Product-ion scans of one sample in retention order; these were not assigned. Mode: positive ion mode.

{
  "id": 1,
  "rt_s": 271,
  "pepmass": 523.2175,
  "x": [95.089, 133.084, 155.093, 159.126, 201.082, 201.133, 243.115, 283.136, 291.094, 337.100, 369.102, 403.176, 463.173, 463.214, 484.313, 487.120, 509.280, 521.349],
  "y": [495, 875, 479, 471, 487, 553, 636, 570, 602, 685, 537, 520, 999, 504, 479, 487, 528, 504]
}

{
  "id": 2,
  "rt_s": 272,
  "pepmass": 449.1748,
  "x": [97.069, 110.068, 133.082, 177.118, 189.073, 211.083, 229.012, 229.064, 261.121, 287.113, 322.250, 333.060, 333.102, 351.198, 409.081, 436.173, 447.343, 449.179],
  "y": [44, 46, 41, 49, 49, 51, 49, 35, 70, 35, 36, 104, 109, 38, 43, 36, 37, 999]
}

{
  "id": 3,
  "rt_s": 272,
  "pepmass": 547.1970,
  "x": [91.055, 166.083, 197.078, 201.102, 213.079, 213.117, 227.139, 233.083, 234.067, 335.196, 336.172, 337.104, 338.059, 338.117, 339.116, 365.135, 433.185, 529.264],
  "y": [39, 45, 37, 42, 35, 41, 40, 111, 43, 36, 38, 999, 41, 146, 54, 51, 36, 40]
}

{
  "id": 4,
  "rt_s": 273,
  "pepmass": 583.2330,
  "x": [163.058, 163.073, 233.113, 243.151, 267.156, 289.091, 337.097, 343.161, 344.203, 401.149, 403.187, 463.120, 463.191, 464.191, 523.186, 523.210, 580.256, 583.236],
  "y": [55, 98, 40, 40, 106, 46, 67, 52, 43, 36, 45, 45, 100, 43, 94, 114, 41, 999]
}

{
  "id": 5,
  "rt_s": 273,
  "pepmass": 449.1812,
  "x": [105.032, 116.995, 125.059, 149.053, 189.128, 193.168, 229.125, 230.066, 239.115, 245.090, 260.170, 311.148, 406.990, 409.108, 411.232, 429.237, 447.249, 447.295],
  "y": [588, 787, 834, 764, 705, 893, 764, 634, 682, 928, 752, 646, 576, 846, 963, 799, 952, 999]
}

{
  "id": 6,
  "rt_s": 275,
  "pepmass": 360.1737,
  "x": [95.053, 105.033, 121.089, 151.008, 153.081, 157.116, 163.076, 164.077, 179.107, 193.036, 243.061, 263.098, 275.087, 295.184, 311.051, 319.096, 341.308, 349.134],
  "y": [50, 62, 66, 64, 89, 81, 999, 99, 73, 51, 118, 103, 65, 50, 50, 84, 65, 42]
}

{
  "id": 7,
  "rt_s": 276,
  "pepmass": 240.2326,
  "x": [98.984, 105.035, 105.087, 106.034, 109.110, 117.085, 163.074, 164.037, 164.081, 164.213, 165.076, 170.218, 195.137, 219.093, 230.979, 240.232],
  "y": [207, 121, 51, 85, 63, 79, 953, 42, 217, 21, 39, 45, 36, 61, 92, 999]
}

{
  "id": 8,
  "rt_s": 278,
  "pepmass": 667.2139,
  "x": [81.032, 158.102, 228.982, 243.139, 309.186, 326.230, 333.172, 335.182, 337.093, 338.102, 353.021, 353.093, 354.101, 355.154, 376.270, 478.204, 611.174, 633.249],
  "y": [71, 54, 67, 63, 82, 218, 67, 54, 519, 125, 174, 999, 421, 53, 61, 54, 60, 82]
}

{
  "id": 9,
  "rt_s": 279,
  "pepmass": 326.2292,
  "x": [97.059, 133.087, 139.072, 175.107, 179.150, 193.125, 213.117, 215.027, 247.066, 277.074, 279.162, 287.083, 291.183, 298.746, 307.145, 307.195, 311.175, 326.231],
  "y": [52, 73, 57, 60, 51, 57, 54, 49, 52, 55, 51, 52, 56, 48, 48, 62, 59, 999]
}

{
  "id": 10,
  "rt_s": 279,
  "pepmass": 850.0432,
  "x": [105.069, 157.095, 175.988, 179.088, 200.156, 227.922, 268.005, 272.151, 317.018, 431.960, 449.241, 563.952, 583.988, 675.939, 675.983, 807.987, 808.997, 850.048],
  "y": [150, 148, 214, 199, 141, 218, 154, 181, 146, 240, 146, 143, 157, 223, 284, 999, 337, 474]
}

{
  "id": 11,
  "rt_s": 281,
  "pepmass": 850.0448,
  "x": [119.086, 175.990, 185.091, 289.093, 291.175, 319.929, 337.120, 339.927, 447.200, 541.263, 635.973, 675.982, 766.359, 807.879, 807.986, 808.973, 809.009, 810.017],
  "y": [97, 93, 94, 108, 105, 143, 99, 112, 100, 91, 93, 172, 109, 177, 999, 234, 156, 96]
}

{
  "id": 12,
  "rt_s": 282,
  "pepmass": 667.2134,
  "x": [167.813, 173.123, 175.113, 227.097, 227.145, 228.150, 335.182, 337.014, 337.105, 338.044, 338.108, 339.106, 341.718, 353.098, 354.096, 354.106, 549.228, 609.252],
  "y": [23, 25, 28, 32, 33, 25, 101, 24, 999, 25, 370, 27, 24, 737, 104, 98, 25, 73]
}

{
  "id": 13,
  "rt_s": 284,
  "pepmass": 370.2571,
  "x": [106.083, 132.099, 171.116, 211.145, 223.039, 233.076, 234.084, 238.042, 241.141, 260.208, 305.189, 317.089, 331.221, 351.165, 351.193, 351.233, 353.284, 370.252],
  "y": [201, 297, 318, 222, 192, 389, 138, 263, 184, 192, 230, 176, 134, 146, 192, 217, 205, 999]
}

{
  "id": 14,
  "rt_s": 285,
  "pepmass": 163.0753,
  "x": [105.031, 106.039, 118.999, 163.079],
  "y": [503, 167, 94, 999]
}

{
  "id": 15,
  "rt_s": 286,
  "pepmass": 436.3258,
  "x": [198.184, 199.189, 239.017, 282.183, 287.103, 331.040, 436.325],
  "y": [999, 93, 21, 40, 23, 20, 512]
}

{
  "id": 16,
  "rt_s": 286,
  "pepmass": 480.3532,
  "x": [198.127, 198.184, 199.189, 326.216, 480.351],
  "y": [28, 999, 145, 44, 391]
}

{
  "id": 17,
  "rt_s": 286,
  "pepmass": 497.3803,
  "x": [98.985, 141.083, 170.154, 198.182, 199.163, 199.189, 241.179, 261.104, 262.124, 286.085, 326.203, 337.114, 412.205, 459.158, 480.156, 480.353, 481.363, 495.233],
  "y": [41, 42, 56, 999, 53, 76, 61, 212, 44, 57, 76, 52, 47, 52, 45, 696, 227, 51]
}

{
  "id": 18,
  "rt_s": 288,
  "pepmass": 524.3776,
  "x": [151.021, 198.132, 198.185, 199.187, 200.193, 216.188, 225.151, 242.181, 283.158, 295.089, 299.177, 314.101, 355.177, 370.244, 371.246, 506.312, 521.310, 524.377],
  "y": [47, 106, 999, 121, 30, 33, 30, 53, 31, 33, 39, 36, 37, 37, 34, 41, 40, 533]
}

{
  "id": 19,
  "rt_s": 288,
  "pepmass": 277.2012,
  "x": [105.069, 110.064, 119.002, 171.109, 171.136, 172.139, 192.087, 211.057, 215.013, 219.056, 222.817, 277.203],
  "y": [137, 140, 67, 202, 999, 177, 130, 130, 82, 152, 47, 100]
}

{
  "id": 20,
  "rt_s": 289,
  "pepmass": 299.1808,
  "x": [99.043, 158.187, 177.103, 183.092, 203.155, 237.196, 239.225, 251.229, 257.244, 275.269, 279.208, 281.180, 281.213, 281.247, 282.276, 283.185, 297.174, 299.183],
  "y": [152, 179, 172, 155, 193, 234, 248, 186, 513, 203, 203, 155, 200, 276, 141, 179, 148, 999]
}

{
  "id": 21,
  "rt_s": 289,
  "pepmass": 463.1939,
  "x": [163.035, 163.050, 175.111, 177.091, 181.116, 227.128, 233.076, 237.082, 243.084, 255.178, 256.152, 261.109, 262.128, 337.101, 347.095, 347.124, 443.269, 463.196],
  "y": [62, 51, 56, 53, 59, 58, 136, 70, 128, 51, 51, 122, 53, 47, 74, 98, 124, 999]
}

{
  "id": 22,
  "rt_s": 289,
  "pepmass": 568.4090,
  "x": [105.034, 158.989, 163.081, 183.118, 198.154, 198.178, 199.195, 223.042, 227.093, 235.209, 241.174, 278.038, 325.166, 326.124, 353.166, 357.213, 461.105, 499.010],
  "y": [213, 285, 357, 162, 630, 999, 258, 168, 273, 207, 651, 189, 180, 180, 165, 165, 201, 168]
}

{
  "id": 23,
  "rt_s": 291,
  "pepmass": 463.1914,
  "x": [109.091, 213.127, 221.140, 225.194, 229.039, 247.135, 249.066, 265.054, 309.145, 341.162, 365.186, 405.108, 412.194, 421.172, 423.090, 443.167, 461.284, 463.193],
  "y": [223, 95, 138, 117, 104, 100, 108, 89, 95, 261, 146, 102, 119, 136, 89, 91, 93, 999]
}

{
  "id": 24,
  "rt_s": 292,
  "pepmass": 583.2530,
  "x": [163.077, 171.137, 199.142, 225.145, 241.173, 267.109, 267.161, 269.138, 283.102, 288.178, 331.064, 333.211, 336.991, 337.104, 338.091, 411.178, 483.325, 581.252],
  "y": [118, 93, 86, 106, 387, 90, 88, 135, 140, 88, 88, 85, 90, 999, 101, 86, 88, 123]
}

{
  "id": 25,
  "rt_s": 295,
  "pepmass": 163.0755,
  "x": [91.034, 105.031, 122.021, 147.116, 163.072],
  "y": [141, 228, 97, 164, 999]
}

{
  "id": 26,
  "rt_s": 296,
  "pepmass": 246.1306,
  "x": [147.036, 155.084, 163.004, 163.023, 171.049, 171.111, 171.144, 173.132, 174.061, 180.996, 181.034, 183.058, 189.042, 202.923, 204.994, 207.034, 207.054, 233.075],
  "y": [262, 401, 240, 379, 369, 235, 999, 187, 283, 267, 224, 289, 753, 262, 214, 240, 940, 459]
}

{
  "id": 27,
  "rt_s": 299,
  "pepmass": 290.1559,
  "x": [120.966, 157.053, 161.063, 171.137, 189.044, 199.889, 207.050, 215.017, 227.108, 227.178, 233.037, 233.071, 247.078, 251.033, 277.077, 277.104, 288.217, 288.276],
  "y": [298, 221, 271, 999, 221, 353, 167, 235, 271, 185, 203, 547, 226, 199, 240, 185, 330, 692]
}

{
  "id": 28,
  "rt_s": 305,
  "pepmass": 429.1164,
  "x": [133.082, 137.101, 171.136, 193.051, 278.995, 281.103, 297.024, 311.014, 335.177, 341.060, 363.263, 384.987, 385.038, 385.084, 386.083, 403.087, 411.071, 427.226],
  "y": [260, 256, 531, 999, 216, 249, 395, 194, 205, 461, 190, 183, 450, 703, 285, 300, 190, 194]
}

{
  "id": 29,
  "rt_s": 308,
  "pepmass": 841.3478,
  "x": [192.094, 195.122, 208.774, 280.185, 339.184, 340.192, 399.223, 421.178, 481.219, 519.232, 602.243, 661.260, 721.286, 723.290, 781.328, 782.266, 782.325, 841.344],
  "y": [57, 50, 53, 54, 66, 71, 50, 81, 57, 64, 53, 107, 67, 67, 181, 51, 100, 999]
}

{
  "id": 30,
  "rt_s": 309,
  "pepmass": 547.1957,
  "x": [103.038, 179.041, 213.109, 215.024, 233.037, 233.071, 234.087, 243.916, 262.083, 279.182, 326.256, 335.193, 337.010, 337.100, 338.107, 339.118, 406.270, 545.315],
  "y": [52, 52, 61, 55, 43, 169, 62, 42, 65, 43, 44, 50, 54, 999, 342, 43, 49, 225]
}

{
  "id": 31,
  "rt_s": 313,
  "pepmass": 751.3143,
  "x": [120.069, 141.067, 171.111, 225.158, 229.119, 334.210, 337.018, 416.223, 437.197, 438.084, 438.206, 441.163, 457.249, 711.937, 711.976, 736.305, 747.163, 749.445],
  "y": [153, 112, 117, 112, 123, 170, 114, 125, 999, 114, 354, 132, 125, 164, 149, 134, 132, 170]
}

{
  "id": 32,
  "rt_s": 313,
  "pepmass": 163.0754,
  "x": [105.016, 105.034, 106.023],
  "y": [293, 999, 266]
}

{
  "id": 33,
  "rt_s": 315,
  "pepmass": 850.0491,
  "x": [166.915, 167.092, 299.929, 319.926, 339.938, 348.977, 521.959, 563.957, 564.962, 584.932, 675.944, 675.990, 807.758, 807.814, 807.899, 807.996, 809.010, 850.055],
  "y": [48, 53, 71, 52, 46, 51, 51, 84, 45, 52, 61, 134, 73, 95, 167, 999, 140, 538]
}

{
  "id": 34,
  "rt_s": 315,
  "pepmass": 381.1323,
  "x": [105.123, 127.114, 171.130, 185.117, 185.143, 195.001, 244.218, 246.205, 274.253, 323.132, 337.091, 344.197, 363.330, 379.161, 379.212, 379.271],
  "y": [246, 340, 376, 275, 999, 355, 376, 203, 275, 210, 261, 376, 376, 268, 478, 355]
}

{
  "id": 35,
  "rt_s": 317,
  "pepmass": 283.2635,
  "x": [81.068, 83.083, 95.087, 107.048, 123.115, 143.114, 153.093, 155.170, 205.203, 223.090, 238.167, 241.215, 247.221, 265.181, 265.238, 271.152, 279.143],
  "y": [749, 386, 272, 125, 375, 568, 670, 477, 999, 386, 420, 182, 783, 454, 840, 579, 783]
}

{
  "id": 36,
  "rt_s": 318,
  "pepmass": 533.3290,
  "x": [89.062, 264.233, 267.069, 271.151, 305.126, 314.250, 321.006, 321.076, 321.107, 337.956, 407.205, 475.096, 478.989, 530.287, 530.375, 531.268, 531.360, 533.329],
  "y": [93, 67, 65, 65, 75, 63, 63, 110, 161, 65, 77, 62, 63, 66, 127, 70, 321, 999]
}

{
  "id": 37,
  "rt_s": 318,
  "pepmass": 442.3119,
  "x": [124.070, 128.050, 131.972, 169.089, 173.074, 193.924, 207.058, 225.128, 233.044, 233.075, 237.168, 247.108, 255.222, 299.245, 307.129, 323.114, 341.119, 442.313],
  "y": [41, 32, 38, 32, 38, 51, 38, 51, 33, 173, 38, 30, 38, 30, 58, 46, 38, 999]
}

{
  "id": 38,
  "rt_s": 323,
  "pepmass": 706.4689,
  "x": [133.088, 167.093, 185.163, 226.182, 226.211, 261.187, 337.160, 362.265, 365.119, 365.200, 383.148, 427.950, 558.112, 567.325, 616.351, 672.406, 704.451, 706.474],
  "y": [190, 194, 177, 250, 531, 200, 244, 230, 665, 227, 177, 177, 197, 217, 197, 194, 274, 999]
}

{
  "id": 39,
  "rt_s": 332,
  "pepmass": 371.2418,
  "x": [105.026, 125.098, 129.054, 143.096, 149.059, 165.072, 171.103, 183.136, 189.090, 189.120, 246.142, 263.092, 268.251, 269.994, 303.189, 325.038, 325.283, 369.331],
  "y": [449, 516, 618, 381, 999, 576, 440, 339, 356, 957, 457, 576, 449, 432, 398, 398, 364, 356]
}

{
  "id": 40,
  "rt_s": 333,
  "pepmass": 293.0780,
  "x": [149.013, 149.064, 209.079, 223.173, 229.140, 247.233, 264.203, 267.051, 270.990, 271.052, 275.155, 291.154, 293.079],
  "y": [41, 84, 44, 35, 36, 49, 35, 39, 31, 44, 35, 41, 999]
}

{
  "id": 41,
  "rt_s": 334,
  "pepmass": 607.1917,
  "x": [215.001, 227.026, 227.166, 267.143, 285.057, 285.140, 321.110, 325.277, 337.041, 337.103, 338.087, 367.140, 486.099, 507.275, 557.298, 564.168, 569.322, 603.002],
  "y": [97, 68, 95, 138, 90, 71, 69, 75, 109, 999, 169, 90, 68, 71, 71, 83, 72, 75]
}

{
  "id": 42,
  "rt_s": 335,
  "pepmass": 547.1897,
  "x": [86.062, 171.139, 227.200, 233.015, 233.077, 249.052, 269.142, 305.215, 337.105, 337.197, 338.101, 339.124, 393.195, 395.173, 487.320, 529.293, 544.307, 544.394],
  "y": [53, 67, 184, 51, 172, 69, 51, 48, 999, 46, 194, 47, 56, 48, 59, 63, 56, 47]
}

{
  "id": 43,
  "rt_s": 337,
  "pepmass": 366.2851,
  "x": [98.985, 105.036, 111.119, 116.967, 127.110, 178.978, 199.171, 200.166, 207.066, 251.203, 253.129, 296.144, 339.217, 342.188, 346.059, 349.266, 350.258, 366.290],
  "y": [256, 93, 82, 108, 323, 91, 999, 185, 141, 82, 77, 119, 77, 77, 71, 230, 272, 86]
}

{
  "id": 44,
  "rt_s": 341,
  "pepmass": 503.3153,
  "x": [133.082, 163.075, 164.088, 171.098, 177.149, 189.045, 192.150, 199.175, 211.163, 213.040, 226.106, 313.101, 355.234, 370.144, 440.231, 501.049, 501.292, 503.312],
  "y": [79, 298, 72, 59, 51, 63, 58, 64, 61, 63, 56, 53, 88, 56, 50, 58, 61, 999]
}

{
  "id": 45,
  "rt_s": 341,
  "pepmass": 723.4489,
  "x": [187.025, 189.116, 195.125, 199.181, 221.069, 221.131, 227.196, 301.151, 337.107, 367.122, 393.241, 408.148, 409.166, 409.210, 523.227, 540.252, 705.432, 723.443],
  "y": [88, 84, 82, 97, 100, 82, 163, 82, 108, 89, 80, 88, 81, 92, 96, 129, 108, 999]
}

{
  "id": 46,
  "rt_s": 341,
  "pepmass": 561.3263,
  "x": [165.054, 171.103, 227.198, 233.077, 238.027, 243.143, 251.127, 269.140, 337.102, 367.091, 381.078, 417.166, 499.120, 524.165, 559.191, 559.300, 559.339, 561.319],
  "y": [120, 135, 166, 111, 124, 113, 111, 124, 301, 111, 130, 122, 109, 111, 117, 186, 130, 999]
}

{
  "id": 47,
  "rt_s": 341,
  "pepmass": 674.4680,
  "x": [131.068, 163.082, 164.061, 173.123, 199.167, 200.177, 257.081, 263.148, 338.041, 343.154, 344.127, 349.203, 359.154, 365.133, 407.063, 516.285, 636.275, 671.469],
  "y": [415, 339, 292, 297, 848, 396, 320, 288, 292, 481, 325, 363, 801, 999, 292, 320, 278, 297]
}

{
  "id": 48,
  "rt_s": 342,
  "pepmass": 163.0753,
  "x": [91.059, 105.036, 163.072],
  "y": [82, 358, 999]
}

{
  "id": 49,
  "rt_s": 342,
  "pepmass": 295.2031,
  "x": [98.987, 116.989, 119.092, 131.079, 139.098, 175.126, 179.105, 181.119, 183.151, 184.080, 209.191, 211.105, 212.102, 276.199, 278.193, 279.192, 282.989, 293.192],
  "y": [999, 193, 103, 126, 147, 92, 84, 107, 84, 124, 92, 107, 132, 76, 141, 67, 95, 175]
}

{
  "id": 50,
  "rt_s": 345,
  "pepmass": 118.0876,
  "x": [91.054, 118.085],
  "y": [999, 799]
}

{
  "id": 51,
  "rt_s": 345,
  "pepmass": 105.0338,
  "x": [105.012, 105.036],
  "y": [104, 999]
}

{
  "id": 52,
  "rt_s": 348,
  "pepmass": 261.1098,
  "x": [184.108, 185.107, 239.017, 242.120, 259.280, 261.110],
  "y": [44, 34, 76, 79, 168, 999]
}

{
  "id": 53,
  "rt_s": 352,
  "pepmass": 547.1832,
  "x": [159.122, 169.028, 178.910, 189.154, 201.170, 227.195, 231.113, 233.073, 234.081, 251.130, 261.124, 293.181, 308.167, 337.103, 338.112, 359.235, 453.241, 545.329],
  "y": [29, 33, 37, 32, 33, 150, 58, 77, 61, 30, 69, 40, 38, 999, 156, 31, 32, 36]
}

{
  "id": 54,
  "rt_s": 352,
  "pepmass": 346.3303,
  "x": [109.104, 149.062, 160.991, 163.076, 193.203, 203.058, 221.184, 242.251, 292.102, 292.298, 298.255, 310.296, 311.310, 327.252, 327.294, 328.314, 329.317, 346.331],
  "y": [33, 33, 33, 43, 36, 31, 30, 37, 35, 46, 35, 122, 51, 43, 59, 120, 37, 999]
}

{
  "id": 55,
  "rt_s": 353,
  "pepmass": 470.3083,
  "x": [153.087, 159.059, 163.066, 177.107, 226.208, 227.199, 245.104, 249.189, 261.094, 261.115, 262.098, 287.185, 398.049, 423.335, 437.129, 454.339, 468.327, 470.302],
  "y": [67, 83, 74, 84, 72, 124, 64, 90, 130, 214, 74, 64, 61, 62, 80, 71, 72, 999]
}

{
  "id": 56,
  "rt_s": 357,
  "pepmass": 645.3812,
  "x": [89.063, 112.068, 118.025, 172.130, 213.189, 217.107, 227.199, 261.122, 281.243, 287.152, 349.168, 365.131, 575.340, 576.379, 627.425, 642.364, 643.416, 645.386],
  "y": [119, 105, 97, 95, 316, 114, 287, 151, 94, 98, 97, 174, 160, 133, 189, 126, 148, 999]
}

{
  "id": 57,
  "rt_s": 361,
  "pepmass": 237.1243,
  "x": [105.033, 143.020, 149.052, 155.945, 163.045, 163.077, 187.031, 193.062, 215.052, 219.092, 221.224, 237.122],
  "y": [111, 157, 186, 59, 238, 999, 189, 69, 111, 473, 176, 166]
}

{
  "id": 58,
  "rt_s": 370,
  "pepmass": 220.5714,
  "x": [105.017, 105.033, 107.048, 163.009, 163.074, 164.081, 171.025, 191.131, 197.006, 212.989, 215.007, 216.022],
  "y": [132, 524, 86, 98, 999, 98, 64, 89, 40, 56, 157, 88]
}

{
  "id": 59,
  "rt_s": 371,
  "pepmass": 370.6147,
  "x": [105.034, 106.034, 107.060, 147.115, 162.980, 163.021, 163.075, 164.074, 165.074, 205.027, 233.009, 253.010, 268.248, 295.054, 311.067, 317.016, 352.317, 357.041],
  "y": [553, 211, 96, 111, 64, 95, 999, 233, 91, 89, 64, 78, 73, 58, 126, 73, 71, 82]
}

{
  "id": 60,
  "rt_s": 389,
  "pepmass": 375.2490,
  "x": [110.075, 115.954, 147.059, 149.038, 149.060, 177.085, 227.202, 245.020, 275.170, 334.221, 337.077, 337.168, 339.343, 341.191, 357.323, 373.237, 373.347, 375.246],
  "y": [58, 43, 50, 60, 125, 44, 188, 52, 42, 44, 45, 48, 40, 53, 57, 45, 83, 999]
}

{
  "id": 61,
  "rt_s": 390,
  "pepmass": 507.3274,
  "x": [105.070, 183.077, 187.008, 197.004, 227.201, 228.207, 245.230, 251.074, 259.206, 281.244, 289.175, 291.243, 329.183, 341.140, 348.129, 505.291, 505.322, 507.327],
  "y": [71, 63, 84, 123, 215, 77, 77, 60, 82, 58, 82, 57, 67, 58, 125, 97, 90, 999]
}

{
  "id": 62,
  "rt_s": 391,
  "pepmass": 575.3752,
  "x": [102.071, 105.033, 149.059, 161.056, 163.076, 165.094, 193.083, 233.073, 255.230, 261.104, 337.110, 341.089, 365.137, 366.144, 399.138, 447.265, 573.269, 575.376],
  "y": [64, 150, 356, 73, 987, 64, 218, 74, 65, 169, 369, 109, 623, 106, 60, 67, 64, 999]
}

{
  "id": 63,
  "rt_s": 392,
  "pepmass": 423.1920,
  "x": [180.997, 198.993, 199.129, 219.161, 227.188, 235.019, 254.225, 261.026, 279.222, 291.198, 296.148, 301.133, 311.110, 313.062, 338.107, 365.144, 365.173, 375.169],
  "y": [669, 553, 621, 543, 999, 505, 466, 388, 456, 398, 466, 466, 757, 563, 660, 437, 408, 437]
}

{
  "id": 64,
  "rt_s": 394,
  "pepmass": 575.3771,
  "x": [105.037, 149.062, 163.073, 193.087, 221.112, 254.249, 261.089, 261.111, 337.108, 338.117, 339.107, 341.107, 365.135, 366.124, 366.154, 399.144, 573.355, 575.377],
  "y": [68, 270, 638, 234, 148, 72, 85, 133, 432, 72, 93, 93, 747, 79, 69, 85, 61, 999]
}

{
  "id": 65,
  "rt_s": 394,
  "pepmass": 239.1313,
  "x": [90.053, 95.082, 98.982, 105.015, 105.035, 117.090, 128.036, 133.091, 163.038, 163.079, 164.050, 183.135, 196.998, 203.134, 204.171, 222.178, 237.056],
  "y": [203, 252, 267, 233, 484, 334, 68, 218, 135, 999, 158, 68, 94, 319, 75, 218, 135]
}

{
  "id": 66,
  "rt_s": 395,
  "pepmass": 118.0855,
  "x": [81.933, 104.655, 118.089],
  "y": [138, 50, 999]
}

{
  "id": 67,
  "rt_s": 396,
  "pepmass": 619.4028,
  "x": [133.048, 179.106, 189.154, 222.984, 235.097, 247.937, 254.233, 255.225, 267.166, 278.250, 280.230, 286.922, 337.066, 337.102, 475.969, 557.962, 586.343, 619.401],
  "y": [35, 46, 36, 52, 35, 35, 35, 34, 38, 38, 38, 45, 37, 35, 58, 36, 34, 999]
}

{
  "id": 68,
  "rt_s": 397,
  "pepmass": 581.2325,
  "x": [109.105, 161.143, 163.079, 164.079, 227.214, 241.215, 265.131, 267.150, 326.280, 337.089, 361.128, 451.231, 459.191, 567.432, 578.379, 579.360, 579.434, 581.238],
  "y": [46, 94, 72, 46, 51, 197, 66, 57, 51, 95, 122, 66, 85, 46, 119, 55, 57, 999]
}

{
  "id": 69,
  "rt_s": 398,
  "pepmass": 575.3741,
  "x": [163.073, 233.083, 239.096, 261.109, 337.092, 338.102, 352.073, 365.132, 366.068, 366.141, 367.141, 371.252, 386.163, 404.205, 458.254, 573.165, 573.203, 575.372],
  "y": [105, 73, 60, 219, 321, 75, 50, 880, 46, 354, 65, 59, 60, 44, 48, 50, 104, 999]
}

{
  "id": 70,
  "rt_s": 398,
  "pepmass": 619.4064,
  "x": [87.047, 95.049, 131.030, 171.142, 203.150, 211.132, 233.086, 267.089, 267.933, 269.228, 273.925, 331.919, 365.148, 409.207, 513.320, 617.220, 617.282, 619.401],
  "y": [40, 42, 63, 91, 40, 52, 42, 40, 44, 36, 35, 39, 72, 35, 35, 44, 50, 999]
}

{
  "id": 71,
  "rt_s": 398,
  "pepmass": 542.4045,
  "x": [107.087, 177.127, 201.162, 205.105, 227.186, 228.215, 241.215, 259.116, 267.085, 291.230, 333.252, 370.351, 399.222, 405.318, 472.351, 540.362, 540.417, 542.399],
  "y": [151, 239, 175, 198, 201, 157, 885, 154, 178, 215, 169, 151, 157, 189, 204, 178, 250, 999]
}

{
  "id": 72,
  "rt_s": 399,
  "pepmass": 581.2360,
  "x": [133.091, 163.074, 239.087, 243.088, 250.044, 261.108, 262.112, 267.164, 275.103, 282.250, 361.067, 361.124, 362.124, 451.237, 459.221, 460.176, 579.336, 581.237],
  "y": [54, 57, 105, 51, 53, 104, 52, 65, 53, 64, 57, 159, 115, 96, 134, 54, 63, 999]
}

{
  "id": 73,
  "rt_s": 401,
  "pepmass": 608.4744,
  "x": [133.087, 177.158, 227.205, 255.234, 282.278, 283.282, 284.284, 299.046, 337.108, 365.150, 414.348, 608.475],
  "y": [21, 22, 22, 27, 999, 258, 27, 22, 26, 23, 23, 428]
}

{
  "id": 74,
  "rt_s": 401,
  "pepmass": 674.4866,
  "x": [127.144, 133.087, 149.066, 277.130, 282.277, 337.093, 344.148, 365.130, 366.074, 366.135, 400.208, 424.289, 466.199, 488.786, 609.371, 619.394, 671.268, 674.487],
  "y": [85, 129, 98, 69, 76, 117, 87, 438, 80, 74, 92, 78, 69, 77, 95, 71, 87, 999]
}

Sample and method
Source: Homo sapiens
Mass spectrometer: maXis
Run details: extract: 80% methanol; clinical group: deceased; method: reverse phase C18, positive ESI, maXis II; treatment: decomposition of donor body outdoors; material: skin swab
Data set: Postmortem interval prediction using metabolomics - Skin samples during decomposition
